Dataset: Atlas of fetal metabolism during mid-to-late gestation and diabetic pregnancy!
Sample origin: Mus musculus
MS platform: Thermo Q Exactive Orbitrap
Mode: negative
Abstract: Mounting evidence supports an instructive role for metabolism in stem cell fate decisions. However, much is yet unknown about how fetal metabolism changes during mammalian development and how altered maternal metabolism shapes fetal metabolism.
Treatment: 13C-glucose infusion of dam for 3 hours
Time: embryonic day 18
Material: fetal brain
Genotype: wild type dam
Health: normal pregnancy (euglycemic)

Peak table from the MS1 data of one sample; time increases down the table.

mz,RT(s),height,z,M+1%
182.9876,1575,9.8e4,-,-
184.9315,1575,3.7e4,-,-
182.9349,1579,1.1e5,-,-
182.8984,1593,1.1e5,-,-
182.9298,1597,3.3e4,-,-
169.0858,1600,1.3e4,-,-
184.9680,1604,5.0e4,-,-
94.9916,1607,2.6e4,-,-
185.0264,1611,4.2e4,-,-
167.0526,1611,2.0e4,-,-
166.0461,1611,1.8e4,-,-
182.9562,1614,7.9e4,-,-
184.9365,1621,2.3e4,-,-
106.0396,1624,1.1e4,-,-
183.0263,1628,7.8e4,-,-
182.9384,1631,8.0e4,-,-
182.8963,1635,9.9e4,-,-
241.0714,1638,9.8e3,-,-
185.0284,1645,3.4e4,-,-
184.8950,1645,2.8e4,-,-
166.0313,1645,2.6e4,-,-
184.9884,1649,3.8e4,-,-
166.0771,1649,2.9e4,-,-
182.9304,1666,4.1e4,-,-
